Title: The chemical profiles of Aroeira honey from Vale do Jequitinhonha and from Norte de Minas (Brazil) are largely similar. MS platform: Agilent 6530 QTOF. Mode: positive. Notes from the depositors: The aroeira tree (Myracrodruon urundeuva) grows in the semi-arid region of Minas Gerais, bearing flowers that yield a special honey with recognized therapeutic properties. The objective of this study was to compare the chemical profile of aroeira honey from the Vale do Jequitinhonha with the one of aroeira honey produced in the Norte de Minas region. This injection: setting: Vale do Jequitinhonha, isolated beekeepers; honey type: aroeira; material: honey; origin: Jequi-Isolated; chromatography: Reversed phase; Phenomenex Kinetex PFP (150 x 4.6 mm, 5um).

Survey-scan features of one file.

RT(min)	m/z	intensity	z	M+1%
9.66	150.027	4.6e3	-	-
9.66	329.172	2.9e3	-	-
9.66	279.160	1.7e3	-	-
9.66	167.035	1.4e3	-	-
9.66	350.113	1.3e3	-	-
9.66	225.161	1.0e3	-	-
9.66	158.062	9.9e2	-	-
9.66	151.033	9.7e2	-	-
9.67	334.223	3.5e3	1	30
9.67	161.061	2.6e3	-	-
9.67	267.116	2.1e3	-	-
9.67	158.097	1.2e3	-	-
9.68	195.065	3.9e3	-	-
9.68	120.081	3.2e3	-	-
9.68	161.064	2.4e3	-	-
9.68	149.058	2.2e3	-	-
9.68	245.130	1.2e3	-	-
9.68	265.132	1.2e3	-	-
9.69	181.076	4.3e3	-	-
9.69	287.109	1.0e3	-	-
9.70	367.131	1.8e3	-	-
9.70	263.117	1.4e3	-	-
9.70	115.055	1.1e3	-	-
9.70	138.964	1.1e3	-	-
9.71	160.077	1.1e3	-	-
9.72	314.105	1.1e3	-	-
9.72	152.903	1.0e3	-	-
9.72	350.253	1.0e3	-	-
9.73	232.133	2.6e3	-	-
9.73	335.101	1.5e3	-	-
9.74	123.044	2.9e3	-	-
9.74	347.126	1.9e3	-	-
9.74	382.150	1.4e3	-	-
9.74	123.115	1.2e3	-	-
9.74	132.081	1.0e3	-	-
9.75	331.128	2.2e3	-	-
9.75	345.150	1.3e3	-	-
9.75	349.140	1.1e3	-	-
9.75	167.068	1.1e3	-	-
9.75	513.158	4.3e3	1	29
9.75	209.115	2.7e3	-	-
9.75	216.979	1.3e3	-	-
9.75	399.125	1.2e3	-	-
9.76	111.089	1.2e3	-	-
9.76	325.274	1.1e3	-	-
9.76	371.123	1.1e3	-	-
9.77	253.106	3.3e3	-	-
9.77	533.220	1.3e3	1	35
9.77	127.073	1.1e3	-	-
9.77	363.199	1.0e3	-	-
9.78	171.055	3.2e3	-	-
9.78	116.933	1.4e3	-	-
9.78	126.948	1.1e3	-	-
9.78	128.107	1.0e3	-	-
9.78	247.015	9.7e2	-	-
9.79	331.132	2.1e3	-	-
9.79	211.090	1.3e3	-	-
9.79	261.129	1.3e3	-	-
9.79	134.894	1.2e3	-	-
9.79	158.154	1.1e3	-	-
9.80	311.110	1.7e3	-	-
9.80	432.282	2.4e3	-	-
9.80	167.033	1.7e3	-	-
9.80	285.124	1.0e3	-	-
9.81	415.254	2.7e3	1	29
9.81	195.092	2.1e3	-	-
9.81	109.071	1.3e3	-	-
9.81	271.203	1.1e3	-	-
9.81	293.103	1.0e3	-	-
9.82	324.135	4.3e3	-	-
9.82	309.160	3.4e3	1	23
9.82	229.098	1.6e3	-	-
9.82	237.110	1.2e3	-	-
9.82	225.106	1.1e3	-	-
9.83	367.075	3.1e3	-	-
9.83	381.131	2.4e3	-	-
9.83	213.102	1.8e3	-	-
9.83	136.111	1.3e3	-	-
9.83	273.184	1.2e3	-	-
9.83	107.050	1.0e3	-	-
9.84	303.141	1.5e3	-	-
9.84	315.157	1.5e3	-	-
9.84	116.930	1.4e3	-	-
9.84	120.953	1.0e3	-	-
9.86	161.067	2.7e3	-	-
9.86	215.128	1.7e3	-	-
9.86	317.113	1.1e3	-	-
9.86	277.065	1.1e3	-	-
9.86	162.113	1.1e3	-	-
9.86	353.160	9.8e2	-	-
9.86	273.124	3.3e3	-	-
9.86	139.076	9.8e2	-	-
9.86	330.177	9.6e2	-	-
9.87	451.213	1.7e3	-	-
9.87	439.186	1.1e3	-	-
9.88	361.116	2.8e3	1	25
9.88	513.159	2.4e3	1	35
9.88	175.086	1.1e3	-	-
9.88	449.790	1.1e3	-	-
9.88	122.966	9.6e2	-	-
9.89	128.951	2.8e3	-	-
9.89	348.107	1.6e3	-	-
9.89	149.061	1.5e3	-	-
9.89	204.138	1.4e3	-	-
9.89	158.097	1.0e3	-	-
9.90	335.106	1.4e3	-	-
9.91	110.009	3.0e3	-	-
9.91	315.157	1.2e3	-	-
9.91	131.086	4.1e3	-	-
9.91	261.127	1.4e3	-	-
9.91	533.219	1.2e3	-	-
9.91	116.066	1.0e3	-	-
9.91	125.060	1.0e3	-	-
9.91	133.065	1.0e3	-	-
9.91	271.090	1.0e3	-	-
9.92	149.096	3.8e3	-	-
9.92	307.115	2.1e3	-	-
9.92	172.039	1.9e3	-	-
9.92	414.269	1.9e3	-	-
9.92	153.055	1.8e3	-	-
9.92	150.099	1.5e3	-	-
9.92	183.103	1.2e3	-	-
9.93	135.044	4.3e3	-	-
9.93	191.107	3.3e3	1	24
9.93	167.107	1.8e3	-	-
9.93	297.096	1.7e3	-	-
9.93	145.101	1.5e3	-	-
9.93	135.081	1.2e3	-	-
9.93	163.114	9.7e2	-	-
9.93	272.131	9.7e2	-	-
9.94	308.113	1.3e3	-	-
9.94	163.110	1.2e3	-	-
9.94	153.091	1.0e3	-	-
9.95	304.175	2.9e3	-	-
9.95	349.101	2.4e3	-	-
9.95	125.097	1.6e3	-	-
9.95	297.100	1.3e3	-	-
9.95	465.194	1.2e3	-	-
9.95	104.107	1.1e3	-	-
9.95	119.086	1.1e3	-	-
9.96	360.107	3.4e3	-	-
9.96	142.123	3.1e3	-	-
9.96	360.132	2.0e3	-	-
9.96	353.305	1.2e3	-	-
9.96	230.080	1.0e3	-	-
9.96	352.212	2.2e3	-	-
9.96	273.094	1.3e3	-	-
9.96	216.978	1.2e3	-	-
9.97	287.137	1.2e3	-	-
9.98	265.026	1.5e3	-	-
9.98	111.044	1.3e3	-	-
9.98	265.100	1.1e3	-	-
9.99	160.076	2.0e3	-	-
9.99	127.073	1.4e3	-	-
9.99	304.179	1.3e3	-	-
9.99	155.106	1.2e3	-	-
9.99	118.065	1.1e3	-	-
10.00	158.060	4.5e3	-	-
10.00	159.067	3.0e3	-	-
10.00	194.115	2.0e3	-	-
10.00	186.149	1.9e3	-	-
10.00	259.150	1.3e3	-	-
10.00	391.158	1.3e3	-	-
10.00	158.097	1.1e3	-	-
10.01	309.124	3.6e3	1	31
10.01	226.144	2.0e3	-	-
10.01	330.131	1.6e3	-	-
10.02	384.156	2.2e3	-	-
10.02	215.126	1.7e3	-	-
10.02	399.155	1.8e3	1	32
10.02	158.153	1.6e3	-	-
10.04	393.104	2.0e3	-	-
10.04	335.102	1.7e3	-	-
10.04	149.061	1.5e3	-	-
10.04	371.124	1.5e3	-	-
10.04	367.069	1.4e3	-	-
10.04	273.091	1.0e3	-	-
10.05	348.103	1.7e3	-	-
10.05	111.091	1.3e3	-	-
10.06	499.143	2.1e3	-	-
10.06	111.081	1.1e3	-	-
10.07	179.070	3.5e3	-	-
10.07	118.916	2.4e3	-	-
10.07	381.145	2.1e3	-	-
10.07	155.035	1.7e3	-	-
10.07	373.036	1.3e3	-	-
10.07	138.964	9.8e2	-	-
10.07	209.115	3.9e3	-	-
10.07	363.199	2.5e3	-	-
10.07	333.153	1.6e3	-	-
10.07	245.079	1.3e3	-	-
10.07	147.043	1.2e3	-	-
10.07	128.143	1.0e3	-	-
10.08	255.109	2.1e3	-	-
10.08	123.116	1.7e3	-	-
10.08	133.099	1.4e3	-	-
10.08	388.134	1.0e3	-	-
10.09	132.044	3.8e3	-	-
10.09	367.128	3.6e3	-	-
10.09	151.110	1.7e3	-	-
10.09	343.134	1.6e3	-	-
10.09	150.124	1.1e3	-	-
10.10	311.112	2.9e3	-	-
10.10	160.075	1.9e3	-	-
10.10	377.087	1.5e3	-	-
10.10	185.072	1.3e3	-	-
10.10	133.050	1.2e3	-	-
10.10	184.008	1.2e3	-	-
10.10	211.090	1.2e3	-	-
10.10	429.029	1.1e3	-	-
10.11	423.087	3.7e3	1	17
10.11	136.076	3.1e3	-	-
10.11	148.075	3.0e3	-	-
10.11	295.147	2.9e3	-	-
10.11	133.065	2.9e3	-	-
10.11	231.077	2.4e3	-	-
10.11	176.071	2.0e3	-	-
10.11	413.062	1.6e3	-	-
10.11	127.039	1.5e3	-	-
10.11	239.126	1.2e3	-	-
10.11	156.040	1.1e3	-	-
10.11	152.984	1.0e3	-	-
10.11	194.118	1.0e3	-	-
10.12	150.091	4.5e3	-	-
10.12	367.075	2.5e3	-	-
10.12	135.078	1.9e3	-	-
10.12	189.044	1.3e3	-	-
10.12	131.070	1.2e3	-	-
10.13	162.091	2.5e3	-	-
10.13	169.076	1.3e3	-	-
10.13	254.118	1.3e3	-	-
10.13	122.067	1.1e3	-	-
10.13	126.966	9.6e2	-	-
10.13	300.123	3.3e3	-	-
10.13	103.055	1.7e3	-	-
10.13	341.264	1.3e3	-	-
10.13	107.051	1.2e3	-	-
10.13	238.043	1.1e3	-	-
10.14	476.307	2.5e3	-	-
10.14	459.280	2.3e3	-	-
10.14	333.185	2.2e3	-	-
10.14	149.059	1.6e3	-	-
10.14	261.127	1.4e3	-	-
10.14	197.072	1.3e3	-	-
10.14	216.062	1.1e3	-	-
10.14	305.155	9.9e2	-	-
10.15	267.113	1.6e3	-	-
10.15	425.171	1.6e3	-	-
10.15	232.028	1.4e3	-	-
10.15	188.037	1.1e3	-	-
10.15	341.271	1.1e3	-	-
10.16	314.129	2.9e3	-	-
10.16	335.104	1.7e3	-	-
10.16	205.017	1.1e3	-	-
10.16	114.950	9.7e2	-	-
10.17	227.110	2.6e3	-	-
10.17	167.063	1.4e3	-	-
10.17	180.103	1.3e3	-	-
10.18	200.107	1.3e3	-	-
10.18	455.181	4.6e3	1	42
10.18	381.145	2.5e3	-	-
10.18	134.060	2.5e3	-	-
10.18	211.028	2.0e3	-	-
10.18	109.065	1.7e3	-	-
10.18	137.963	1.1e3	-	-
10.18	159.010	1.1e3	-	-
10.19	348.107	2.0e3	-	-
10.19	195.053	1.2e3	-	-
10.20	353.150	1.7e3	-	-
10.20	495.239	1.5e3	-	-
10.20	110.071	1.3e3	-	-
10.20	213.069	1.2e3	-	-
10.20	414.163	1.2e3	-	-
10.20	433.139	1.2e3	-	-
10.20	136.113	1.1e3	-	-
10.21	347.125	2.3e3	-	-
10.21	249.145	2.2e3	-	-
10.21	209.154	2.1e3	-	-
10.21	137.059	1.5e3	-	-
10.21	387.143	1.3e3	-	-
10.21	369.061	9.9e2	-	-
10.22	274.105	1.5e3	-	-
10.22	216.979	1.3e3	-	-
10.22	151.112	1.1e3	-	-
10.23	216.120	1.0e3	-	-
10.23	375.120	9.9e2	-	-
10.24	181.086	1.7e3	-	-
10.24	441.802	1.4e3	-	-
10.24	257.133	1.0e3	-	-
10.24	125.098	9.9e2	-	-
10.24	273.182	9.6e2	-	-
10.24	265.025	1.8e3	-	-
10.24	179.071	1.4e3	-	-
10.24	321.093	1.1e3	-	-
10.24	144.042	1.1e3	-	-
10.24	120.954	9.8e2	-	-
10.25	153.128	1.8e3	-	-
10.25	297.098	1.7e3	-	-
10.25	195.157	1.1e3	-	-
10.25	161.096	1.1e3	-	-
10.26	269.128	2.5e3	-	-
10.27	135.044	4.5e3	-	-
10.27	146.060	2.3e3	-	-
10.27	273.100	2.1e3	-	-
10.27	109.029	1.4e3	-	-
10.27	161.058	1.3e3	-	-
10.27	262.107	1.3e3	-	-
10.27	323.144	1.1e3	-	-
10.28	309.105	1.7e3	-	-
10.28	323.137	1.0e3	-	-
10.29	158.060	4.5e3	-	-
10.29	119.085	2.7e3	-	-
10.29	165.127	2.6e3	-	-
10.29	135.116	2.0e3	-	-
10.29	123.116	1.9e3	-	-
10.29	147.117	1.6e3	-	-
10.29	163.113	1.3e3	-	-
10.29	170.996	1.2e3	-	-
10.29	179.143	1.2e3	-	-
10.29	233.137	1.2e3	-	-
10.29	179.067	1.2e3	-	-
10.29	135.081	1.1e3	-	-
10.29	249.045	1.0e3	-	-
10.29	130.028	9.9e2	-	-
10.29	189.127	3.5e3	-	-
10.29	309.100	2.5e3	-	-
10.29	161.133	2.3e3	-	-
10.29	325.125	2.2e3	-	-
10.29	159.065	2.1e3	-	-
10.29	348.104	1.9e3	-	-
10.29	109.067	1.7e3	-	-
10.29	325.074	9.7e2	-	-
10.30	445.797	2.0e3	-	-
10.30	416.246	1.9e3	-	-
10.30	439.188	1.7e3	-	-
10.30	475.206	1.4e3	-	-
10.30	399.223	1.3e3	-	-
10.30	137.132	1.0e3	-	-
10.30	382.147	9.9e2	-	-
10.31	107.085	2.0e3	-	-
10.31	289.127	1.7e3	-	-
10.31	185.109	1.5e3	-	-
10.31	308.110	1.3e3	-	-
10.31	167.107	1.3e3	-	-
10.31	105.033	1.1e3	-	-
10.32	273.132	1.7e3	-	-
10.32	141.959	1.4e3	-	-
10.33	270.113	2.6e3	-	-
10.33	179.070	1.7e3	-	-
10.33	317.117	1.6e3	-	-
10.34	367.128	3.1e3	-	-
10.34	315.155	3.0e3	-	-
10.34	258.114	1.5e3	-	-
10.34	261.043	1.5e3	-	-
10.34	378.095	1.4e3	-	-
10.34	127.073	1.2e3	-	-
10.34	361.138	1.3e3	-	-
10.34	150.128	1.3e3	-	-
10.34	271.117	1.1e3	-	-
10.34	299.162	1.1e3	-	-
10.34	204.980	1.0e3	-	-
10.34	134.893	1.0e3	-	-
10.34	242.117	9.8e2	-	-
10.35	359.229	9.8e2	-	-
10.36	195.091	4.5e3	-	-
10.36	241.102	1.7e3	-	-
10.36	363.110	1.3e3	-	-
10.36	959.965	9.7e2	-	-
10.37	245.079	1.6e3	-	-
10.37	196.096	1.5e3	-	-
10.37	449.792	1.1e3	-	-
10.37	349.180	9.9e2	-	-
10.38	283.108	3.4e3	-	-
10.38	118.918	2.5e3	-	-
10.38	303.147	1.5e3	-	-
10.38	325.117	1.1e3	-	-
10.38	140.986	1.0e3	-	-
10.39	273.186	1.6e3	-	-
10.39	353.302	1.4e3	1	35
10.39	284.113	1.2e3	-	-
10.39	165.090	1.0e3	-	-
10.40	293.129	1.5e3	-	-
10.40	135.078	1.0e3	-	-
10.40	189.127	3.4e3	-	-
10.40	121.100	2.9e3	-	-
10.40	943.993	2.9e3	-	-
10.40	135.117	1.5e3	-	-
10.40	365.108	1.2e3	-	-
10.40	111.089	1.2e3	-	-
10.40	325.269	9.8e2	-	-
10.41	120.081	3.8e3	-	-
10.41	266.116	2.6e3	-	-
10.42	321.097	1.6e3	-	-
10.42	133.101	1.3e3	-	-
10.43	207.100	2.5e3	-	-
10.43	261.130	1.3e3	-	-
10.43	216.124	1.1e3	-	-
10.44	503.306	1.4e3	-	-
10.44	149.061	1.4e3	-	-
10.44	353.114	1.3e3	-	-
